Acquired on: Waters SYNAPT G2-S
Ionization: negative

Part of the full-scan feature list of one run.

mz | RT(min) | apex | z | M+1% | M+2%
660.735 | 13.15 | 2.3e2 | - | - | -
306.918 | 13.23 | 1.4e3 | - | - | -
584.803 | 13.23 | 1.4e3 | - | - | -
196.947 | 13.23 | 1.3e3 | - | - | -
736.752 | 13.23 | 1.2e3 | - | - | -
136.892 | 13.23 | 1.2e3 | - | - | -
806.736 | 13.23 | 1.0e3 | - | - | -
773.798 | 13.23 | 1.0e3 | - | - | -
722.777 | 13.23 | 1.0e3 | - | - | -
516.817 | 13.23 | 8.6e2 | - | - | -
322.892 | 13.23 | 8.5e2 | - | - | -
256.909 | 13.23 | 6.4e2 | - | - | -
265.949 | 13.23 | 6.4e2 | - | - | -
848.722 | 13.23 | 6.1e2 | - | - | -
333.937 | 13.23 | 4.7e2 | - | - | -
586.801 | 13.23 | 3.8e2 | - | - | -
326.187 | 13.23 | 3.7e2 | - | - | -
337.205 | 13.23 | 3.0e2 | - | - | -
831.746 | 13.23 | 2.8e2 | - | - | -
780.771 | 13.23 | 2.8e2 | - | - | -
526.852 | 13.28 | 1.3e3 | - | - | -
486.868 | 13.28 | 1.3e3 | - | - | -
668.763 | 13.28 | 1.1e3 | - | - | -
622.842 | 13.28 | 9.5e2 | - | - | -
626.788 | 13.28 | 9.2e2 | - | - | -
474.839 | 13.28 | 8.6e2 | - | - | -
757.819 | 13.28 | 8.6e2 | - | - | -
470.893 | 13.28 | 7.9e2 | - | - | -
402.908 | 13.28 | 7.7e2 | - | - | -
621.847 | 13.28 | 7.0e2 | - | - | -
848.761 | 13.28 | 7.0e2 | 1 | 80 | -
705.805 | 13.28 | 6.6e2 | - | - | -
780.733 | 13.28 | 6.5e2 | - | - | -
654.790 | 13.28 | 5.7e2 | - | - | -
544.825 | 13.28 | 5.1e2 | - | - | -
324.889 | 13.28 | 4.8e2 | - | - | -
752.722 | 13.28 | 4.3e2 | - | - | -
476.838 | 13.28 | 3.9e2 | - | - | -
816.819 | 13.28 | 3.8e2 | - | - | -
469.282 | 13.28 | 3.6e2 | - | - | -
180.923 | 13.28 | 3.4e2 | - | - | -
817.745 | 13.28 | 2.6e2 | - | - | -
516.805 | 13.28 | 2.6e2 | - | - | -
460.864 | 13.34 | 4.7e2 | - | - | -
132.900 | 13.34 | 2.9e2 | - | - | -
114.989 | 13.42 | 1.3e3 | - | - | -
684.732 | 13.42 | 7.0e2 | - | - | -
476.832 | 13.42 | 3.9e2 | - | - | -
421.224 | 13.48 | 1.4e3 | - | - | -
268.868 | 13.48 | 6.2e2 | - | - | -
324.861 | 13.48 | 6.1e2 | - | - | -
168.989 | 13.56 | 1.2e3 | - | - | -
149.994 | 13.56 | 1.0e3 | - | - | -
184.877 | 13.56 | 9.6e2 | - | - | -
166.924 | 13.56 | 7.2e2 | - | - | -
246.887 | 13.56 | 5.6e2 | - | - | -
186.875 | 13.56 | 4.3e2 | - | - | -
150.915 | 13.62 | 1.3e3 | - | - | -
224.062 | 13.62 | 1.2e3 | - | - | -
261.850 | 13.62 | 7.1e2 | - | - | -
258.916 | 13.62 | 6.7e2 | - | - | -
225.897 | 13.62 | 6.0e2 | - | - | -
166.910 | 13.62 | 5.5e2 | - | - | -
245.066 | 13.62 | 4.7e2 | - | - | -
265.827 | 13.62 | 4.2e2 | - | - | -
238.579 | 13.62 | 3.2e2 | - | - | -
396.888 | 13.62 | 2.9e2 | - | - | -
505.800 | 13.62 | 2.5e2 | - | - | -
165.903 | 13.62 | 1.6e2 | - | - | -
407.814 | 13.70 | 6.1e2 | - | - | -
185.884 | 13.70 | 6.1e2 | - | - | -
437.846 | 13.70 | 4.2e2 | - | - | -
416.847 | 13.70 | 3.3e2 | - | - | -
478.774 | 13.70 | 3.2e2 | - | - | -
508.772 | 13.70 | 3.0e2 | - | - | -
378.778 | 13.70 | 2.8e2 | - | - | -
162.933 | 13.70 | 2.5e2 | - | - | -
542.785 | 13.70 | 2.2e2 | - | - | -
341.866 | 13.70 | 1.4e2 | - | - | -
149.907 | 13.76 | 1.1e3 | - | - | -
167.918 | 13.76 | 1.1e3 | - | - | -
291.883 | 13.76 | 9.7e2 | - | - | -
143.936 | 13.76 | 9.2e2 | - | - | -
135.902 | 13.76 | 9.0e2 | - | - | -
395.781 | 13.76 | 9.0e2 | - | - | -
218.868 | 13.76 | 7.5e2 | - | - | -
217.861 | 13.76 | 7.5e2 | - | - | -
323.856 | 13.76 | 7.5e2 | - | - | -
482.811 | 13.76 | 6.2e2 | - | - | -
605.749 | 13.76 | 6.1e2 | - | - | -
359.870 | 13.76 | 5.9e2 | - | - | -
391.842 | 13.76 | 5.6e2 | - | - | -
229.874 | 13.76 | 5.4e2 | - | - | -
443.832 | 13.76 | 5.3e2 | - | - | -
418.844 | 13.76 | 5.2e2 | - | - | -
618.784 | 13.76 | 4.4e2 | - | - | -
152.923 | 13.76 | 4.3e2 | - | - | -
272.881 | 13.76 | 4.3e2 | - | - | -
241.900 | 13.76 | 4.3e2 | - | - | -
149.928 | 13.76 | 4.0e2 | - | - | -
